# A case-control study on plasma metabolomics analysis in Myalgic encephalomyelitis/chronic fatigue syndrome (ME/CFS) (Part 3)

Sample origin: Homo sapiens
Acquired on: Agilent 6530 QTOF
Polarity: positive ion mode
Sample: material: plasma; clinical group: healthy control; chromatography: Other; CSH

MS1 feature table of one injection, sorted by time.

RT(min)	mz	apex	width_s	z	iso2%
6.75	893.624	6.8e3	10	-	-
6.75	532.901	5.2e3	96	-	-
6.75	837.675	2.2e3	7	-	-
6.76	919.641	3.5e3	12	1	-
6.77	178.121	3.8e3	15	-	-
6.77	553.456	3.7e3	4	-	-
6.77	272.261	3.3e3	5	-	-
6.77	350.256	3.1e3	6	-	-
6.77	867.608	5.1e3	6	1	-
6.77	413.267	4.5e3	40	-	-
6.77	894.628	4.3e3	8	1	-
6.77	302.146	3.4e3	8	-	-
6.77	800.656	3.2e3	5	-	-
6.77	419.349	2.7e3	3	-	-
6.77	533.903	2.5e3	23	-	-
6.78	275.276	4.5e3	79	-	-
6.78	826.667	4.0e3	7	-	-
6.78	531.474	3.9e3	5	-	-
6.78	535.911	3.6e3	34	-	-
6.78	554.461	2.3e3	5	-	-
6.79	195.122	5.4e3	8	-	-
6.79	242.119	3.5e3	10	-	-
6.79	924.025	2.6e3	6	-	-
6.80	480.393	3.3e3	30	-	-
6.80	165.112	2.8e3	31	-	-
6.80	996.504	2.2e3	6	-	-
6.81	214.095	3.0e3	12	-	-
6.81	925.566	2.2e3	8	-	-
6.82	652.668	2.5e3	5	-	-
6.82	869.613	2.2e3	7	-	-
6.82	851.641	4.7e3	5	-	-
6.82	200.075	3.9e3	24	-	-
6.82	852.664	3.3e3	13	-	-
6.82	352.249	3.2e3	24	-	-
6.82	839.695	2.6e3	7	-	-
6.82	218.123	2.3e3	5	-	-
6.83	912.532	4.8e3	9	1	-
6.83	153.137	4.3e3	8	-	-
6.83	791.651	3.0e3	7	-	-
6.84	759.223	6.3e3	5	-	-
6.84	242.225	4.3e3	14	-	-
6.84	136.065	2.8e3	7	-	-
6.85	242.121	3.6e3	36	-	-
6.85	671.634	3.3e3	6	-	-
6.85	269.249	2.8e3	17	-	-
6.85	560.945	2.2e3	8	-	-
6.86	758.221	8.0e3	5	-	-
6.86	760.220	5.0e3	6	1	-
6.86	206.090	3.9e3	10	-	-
6.86	914.533	3.8e3	9	1	-
6.86	852.679	2.4e3	11	-	-
6.87	817.668	3.9e3	11	-	-
6.87	252.225	2.1e3	8	-	-
6.87	656.613	5.6e3	5	-	-
6.87	138.126	5.1e3	149	-	-
6.87	551.496	3.7e3	4	-	-
6.87	464.374	2.9e3	7	-	-
6.87	238.208	2.6e3	4	-	-
6.87	628.579	2.5e3	6	-	-
6.88	670.632	7.2e3	7	-	-
6.88	586.539	5.2e3	5	1	-
6.88	877.656	4.8e3	7	1	-
6.88	551.504	4.0e3	6	-	-
6.88	390.282	3.7e3	9	-	-
6.89	552.430	4.6e3	4	1	29
6.89	614.559	3.2e3	8	-	-
6.89	939.561	2.7e3	10	-	-
6.89	281.162	2.5e3	8	-	-
6.89	154.121	2.2e3	5	-	-
6.89	254.823	2.2e3	7	-	-
6.91	654.602	4.9e3	6	-	-
6.91	695.144	4.7e3	160	-	-
6.92	668.617	5.3e3	7	-	-
6.92	578.522	3.4e3	5	-	-
6.92	617.510	5.0e3	6	-	-
6.92	228.105	4.3e3	23	-	-
6.92	254.239	2.9e3	3	-	-
6.92	748.039	2.7e3	23	-	-
6.93	655.604	2.7e3	6	-	-
6.93	301.291	2.3e3	6	-	-
6.93	381.288	2.2e3	4	-	-
6.94	577.517	6.9e3	6	-	-
6.94	195.125	5.1e3	5	-	-
6.94	669.617	2.8e3	6	-	-
6.94	281.166	2.2e3	4	-	-
6.95	592.943	2.2e3	3	-	-
6.96	764.576	9.1e3	212	-	-
6.96	255.235	7.0e3	35	-	-
6.96	238.211	2.9e3	9	-	-
6.96	206.090	2.9e3	9	-	-
6.97	300.147	6.8e3	40	-	-
6.97	596.595	7.6e3	7	-	-
6.97	666.589	5.4e3	6	1	-
6.98	643.526	7.7e3	5	1	21
6.98	816.700	6.7e3	6	-	-
6.98	680.615	6.2e3	6	1	-
6.98	178.121	3.5e3	5	-	-
6.98	254.242	3.5e3	12	-	-
6.98	695.636	3.0e3	5	-	-
6.98	464.382	2.2e3	3	-	-
6.99	603.536	5.1e3	7	-	-
6.99	604.539	3.6e3	5	-	-
6.99	464.373	3.1e3	8	-	-
6.99	592.954	2.7e3	4	1	-
7.00	810.679	5.5e3	5	-	-
7.00	136.063	3.6e3	3	-	-
7.00	597.598	3.4e3	7	-	-
7.00	269.248	2.4e3	7	-	-
7.00	256.820	2.2e3	9	-	-
7.01	802.691	5.2e3	3	-	-
7.01	724.677	3.8e3	5	-	-
7.01	806.650	3.7e3	5	-	-
7.01	302.147	2.6e3	5	-	-
7.01	352.254	2.6e3	5	-	-
7.02	300.285	5.1e3	5	1	-
7.02	789.682	8.7e3	8	1	-
7.02	195.121	5.5e3	10	-	-
7.02	151.095	2.7e3	6	-	-
7.03	811.678	2.9e3	6	-	-
7.04	784.663	8.0e3	6	1	-
7.04	435.322	5.1e3	19	-	-
7.04	578.656	2.9e3	6	-	-
7.04	390.288	2.9e3	3	-	-
7.04	576.571	2.3e3	5	-	-
7.04	778.603	2.1e3	5	-	-
7.05	134.100	2.8e3	10	-	-
7.05	368.270	2.2e3	8	-	-
7.05	595.587	2.1e3	2	-	-
7.06	302.143	3.2e3	5	-	-
7.06	411.188	2.5e3	5	-	-
7.08	664.589	3.7e3	6	-	-
7.08	200.075	3.5e3	3	-	-
7.08	464.380	3.2e3	13	-	-
7.08	628.559	3.0e3	9	-	-
7.09	646.611	4.2e3	5	1	-
7.09	698.626	2.5e3	6	-	-
7.10	865.654	4.1e3	8	-	-
7.10	239.152	3.2e3	7	-	-
7.11	620.595	4.1e3	6	1	-
7.11	206.089	2.9e3	4	-	-
7.11	480.396	2.7e3	12	-	-
7.11	664.459	2.7e3	14	-	-
7.11	199.176	2.6e3	4	-	-
7.11	907.645	2.6e3	7	1	-
7.11	712.642	2.5e3	5	-	-
7.11	252.221	2.4e3	6	-	-
7.11	246.240	2.1e3	4	-	-
7.12	283.263	3.2e3	4	-	-
7.12	928.551	2.8e3	7	-	-
7.12	535.913	2.7e3	12	-	-
7.12	823.665	4.3e3	7	1	-
7.12	205.190	4.2e3	15	-	-
7.12	200.078	3.9e3	7	-	-
7.12	272.263	3.1e3	4	-	-
7.12	866.658	3.1e3	6	-	-
7.12	881.619	2.1e3	6	1	-
7.13	153.136	3.9e3	17	-	-
7.13	548.924	2.2e3	6	-	-
7.14	195.124	4.3e3	6	-	-
7.14	551.927	3.5e3	36	-	-
7.14	778.600	2.3e3	5	-	-
7.15	926.548	4.2e3	6	1	-
7.15	390.283	3.7e3	9	-	-
7.15	804.694	2.9e3	8	-	-
7.15	766.576	2.3e3	15	-	-
7.15	381.290	2.2e3	5	-	-
7.16	352.106	3.2e3	15	-	-
7.16	242.224	4.5e3	5	-	-
7.17	258.100	3.5e3	31	-	-
7.17	752.565	3.5e3	34	-	-
7.18	352.245	2.8e3	6	-	-
7.20	302.143	2.6e3	7	-	-
7.21	252.227	3.6e3	11	-	-
7.21	269.251	3.3e3	6	-	-
7.21	454.232	3.2e3	12	-	-
7.21	219.204	2.9e3	20	-	-
7.21	151.095	2.8e3	8	-	-
7.22	199.171	2.9e3	9	-	-
7.22	269.244	2.6e3	5	-	-
7.23	267.254	6.4e3	68	-	-
7.23	230.139	4.1e3	10	-	-
7.23	283.263	3.8e3	7	-	-
7.23	436.329	2.6e3	9	-	-
7.23	256.819	2.2e3	19	-	-
7.24	200.075	3.1e3	23	-	-
7.24	551.923	2.6e3	8	-	-
7.24	254.243	2.5e3	4	-	-
7.24	467.245	2.3e3	16	-	-
7.25	593.597	5.8e3	6	1	-
7.25	258.098	4.2e3	12	1	-
7.25	166.098	2.3e3	7	-	-
7.26	136.064	3.6e3	10	-	-
7.26	250.987	3.5e3	33	-	-
7.26	523.879	2.6e3	11	-	-
7.26	680.702	7.8e3	6	1	-
7.26	694.717	4.8e3	6	1	-
7.27	390.280	3.1e3	7	-	-
7.29	664.457	2.5e3	14	-	-
7.29	748.033	2.3e3	4	-	-
7.30	238.209	3.0e3	17	-	-
7.30	436.333	2.1e3	8	-	-
7.31	440.215	7.2e3	30	-	-
7.31	302.146	3.6e3	21	-	-
7.31	350.251	2.8e3	4	-	-
7.31	126.106	2.2e3	11	-	-
7.31	878.698	8.8e3	7	1	31
7.31	852.684	3.2e3	8	1	-
7.31	350.305	2.7e3	5	-	-
7.31	214.086	2.4e3	6	-	-
7.32	748.042	2.5e3	7	-	-
7.33	606.975	3.1e3	17	-	-
7.34	283.261	3.4e3	14	-	-
7.34	242.120	3.1e3	10	-	-
7.34	450.350	2.6e3	5	-	-
7.34	196.863	2.5e3	27	-	-
7.35	195.120	5.5e3	5	-	-
7.35	168.118	2.2e3	3	-	-
7.36	195.122	5.0e3	13	-	-
7.36	269.244	2.6e3	4	-	-
7.36	381.282	2.4e3	7	-	-
7.36	390.286	3.3e3	22	-	-
7.36	533.907	3.3e3	47	-	-
7.36	608.597	3.1e3	6	-	-
7.36	254.240	2.9e3	5	-	-
7.36	778.597	2.7e3	3	-	-
7.38	205.188	4.2e3	4	-	-
7.38	798.677	3.0e3	6	-	-
7.38	592.951	2.3e3	26	-	-
7.38	254.243	2.2e3	4	-	-
7.40	239.151	2.8e3	8	-	-
7.40	136.068	2.1e3	4	-	-
7.42	841.714	3.4e3	7	-	-
7.43	832.242	4.5e3	5	1	98
7.43	895.641	3.8e3	7	1	-
7.43	792.611	3.2e3	13	-	-
7.43	551.934	2.7e3	6	-	-
7.43	943.564	2.6e3	7	-	-
7.44	880.675	3.4e3	8	-	-
7.44	464.371	2.8e3	2	-	-
7.44	199.175	2.7e3	9	-	-
7.44	854.701	2.1e3	8	1	-
7.46	547.926	7.3e3	53	-	-
7.46	940.564	6.8e3	6	-	-
7.46	818.704	5.8e3	6	-	-
7.46	634.612	3.0e3	7	-	-
7.46	151.100	2.3e3	5	-	-
7.46	664.450	2.3e3	4	-	-
7.46	942.563	5.0e3	7	-	-
7.46	228.105	4.2e3	23	-	-
7.46	766.644	3.2e3	3	-	-
7.46	352.245	2.5e3	15	-	-
7.46	155.152	2.2e3	4	-	-
7.47	837.683	7.2e3	7	1	-
7.47	896.641	2.2e3	3	1	-
7.47	635.616	2.2e3	4	-	-
7.48	922.662	3.6e3	5	-	-
7.48	941.568	3.5e3	7	-	-
7.48	480.395	3.5e3	14	-	-
7.48	921.657	3.3e3	8	-	-
7.49	879.672	6.0e3	8	-	-
7.49	267.256	5.3e3	4	-	-
7.49	165.113	4.6e3	7	-	-
7.49	523.881	2.7e3	23	1	-
7.49	467.243	2.2e3	10	-	-
7.49	767.650	2.1e3	6	-	-
7.50	381.284	2.3e3	5	-	-
7.50	167.152	2.2e3	4	-	-
7.51	766.634	3.6e3	3	-	-
7.51	178.120	3.4e3	34	-	-
7.51	880.690	3.1e3	6	-	-
7.51	198.861	2.7e3	3	-	-
7.51	778.586	2.4e3	5	-	-
7.51	454.231	2.2e3	10	-	-
7.51	159.030	2.6e3	6	-	-
7.51	217.108	2.2e3	3	-	-
7.52	685.648	2.4e3	4	-	-
7.53	579.533	5.0e3	5	1	-
7.53	413.265	4.3e3	49	-	-
7.53	206.090	3.3e3	20	-	-
7.53	200.080	3.1e3	3	-	-
7.53	258.102	3.1e3	13	-	-
7.53	615.566	3.0e3	6	-	-
7.53	656.615	2.3e3	5	-	-
7.54	698.663	6.3e3	6	1	-
7.54	256.818	3.4e3	13	-	-
7.55	614.571	5.8e3	5	-	-
7.56	684.645	5.1e3	2	-	-
7.56	924.013	2.7e3	49	-	-
7.56	641.587	2.6e3	5	-	-
7.56	269.250	3.6e3	7	-	-
7.56	272.263	2.7e3	5	-	-
7.57	134.101	2.2e3	2	-	-
7.58	724.680	2.2e3	5	1	-
7.59	566.944	3.0e3	31	-	-
7.59	138.906	3.0e3	25	-	-
7.59	957.531	2.9e3	5	1	-
7.59	256.822	2.1e3	16	-	-
7.59	152.047	2.1e3	6	-	-
7.60	640.589	3.8e3	4	-	-
7.60	272.269	3.5e3	5	-	-
7.60	806.622	2.8e3	11	-	-
7.61	480.391	3.1e3	7	-	-
7.61	254.242	3.1e3	11	-	-
7.61	250.990	3.0e3	5	-	-
7.61	352.250	2.9e3	8	-	-
7.62	136.071	2.2e3	3	-	-
7.63	236.167	6.5e3	58	-	-
7.63	465.377	2.3e3	3	-	-
7.65	194.116	6.6e3	4	-	-
7.65	792.603	3.7e3	5	1	-
7.65	252.228	3.1e3	6	-	-
7.65	196.864	2.8e3	30	-	-
7.65	812.695	7.3e3	7	-	-
7.65	200.079	3.0e3	3	-	-
7.65	480.393	3.0e3	11	-	-
7.65	735.729	2.4e3	7	-	-
7.65	520.886	2.2e3	18	-	-
7.66	829.714	5.7e3	10	1	-
7.66	300.144	4.4e3	4	-	-
7.66	663.454	4.0e3	39	-	-
7.66	630.616	3.6e3	6	1	30
7.66	350.271	2.6e3	4	-	-
7.66	219.205	2.4e3	16	-	-
7.66	692.661	2.3e3	7	-	-
7.66	835.685	2.2e3	8	-	-
7.66	281.166	2.1e3	5	-	-
7.67	817.714	3.6e3	7	-	-
7.67	666.645	3.0e3	5	-	-
7.67	670.610	2.5e3	4	-	-
7.69	813.700	4.7e3	6	-	-
7.69	199.175	4.1e3	14	-	-
7.69	258.098	4.0e3	12	-	-
7.69	200.077	2.5e3	9	-	-
7.69	269.247	2.3e3	5	-	-
7.69	667.648	2.2e3	6	-	-
7.69	723.734	2.2e3	6	-	-
7.70	604.601	5.9e3	6	1	-
7.70	834.677	4.4e3	6	-	-
7.70	709.717	2.9e3	5	1	-
7.71	664.459	2.6e3	16	-	-
7.71	566.938	2.4e3	5	-	-
7.72	624.627	6.8e3	6	-	-
7.72	188.055	5.7e3	8	-	-
7.72	242.225	5.4e3	38	-	-
7.72	230.139	4.2e3	29	-	-
7.72	283.262	3.8e3	11	-	-
7.72	140.903	2.4e3	9	-	-
7.72	454.234	2.4e3	8	-	-
7.73	369.351	7.5e3	6	1	-
7.73	684.629	4.6e3	6	-	-
7.73	206.092	3.0e3	6	-	-
7.73	924.017	2.5e3	18	-	-
7.74	656.587	4.5e3	6	1	-
7.74	302.144	3.1e3	9	-	-
7.74	136.063	3.0e3	6	-	-
7.74	752.564	2.8e3	20	-	-
7.74	411.183	2.5e3	6	-	-
7.74	265.142	2.4e3	4	-	-
7.74	551.934	2.4e3	6	-	-
7.75	205.190	4.1e3	20	-	-
7.75	641.561	3.2e3	7	-	-
7.75	301.288	2.8e3	18	-	-
7.75	625.627	2.5e3	4	-	-
7.75	166.109	2.2e3	5	-	-
7.75	352.246	2.9e3	10	-	-
7.76	300.147	6.0e3	34	-	-
7.76	242.120	3.3e3	14	-	-
7.76	748.035	2.7e3	7	-	-
7.76	256.820	2.4e3	6	-	-
7.76	323.199	2.3e3	5	-	-
7.77	698.640	3.2e3	6	-	-
7.79	390.284	3.6e3	41	-	-
7.79	254.239	3.4e3	8	-	-
7.79	631.617	2.6e3	5	-	-
7.80	450.360	2.2e3	8	-	-
7.80	151.098	2.5e3	8	-	-
7.81	136.067	2.8e3	10	-	-
7.81	238.207	2.7e3	2	-	-
7.81	281.264	2.5e3	3	-	-
7.81	778.606	2.2e3	8	-	-
7.82	538.451	6.6e3	5	1	-
7.82	493.406	5.6e3	142	-	-
7.82	352.108	3.6e3	60	-	-
7.82	548.925	2.5e3	22	-	-
7.82	381.290	2.4e3	10	-	-
7.85	214.091	3.0e3	10	-	-
7.85	480.395	3.0e3	3	-	-
7.85	592.952	2.4e3	17	-	-
7.85	134.099	2.3e3	3	-	-
7.86	300.287	6.1e3	4	-	-
7.86	538.455	4.5e3	7	-	-
7.86	464.376	3.9e3	38	-	-
7.86	166.106	2.4e3	3	-	-
7.87	255.235	8.2e3	78	1	-
7.87	258.098	3.4e3	4	-	-
7.87	662.643	2.7e3	3	1	-
7.87	254.243	2.6e3	15	-	-
7.87	650.641	2.5e3	8	-	-
7.88	265.144	2.4e3	5	-	-
7.88	167.154	2.4e3	5	-	-
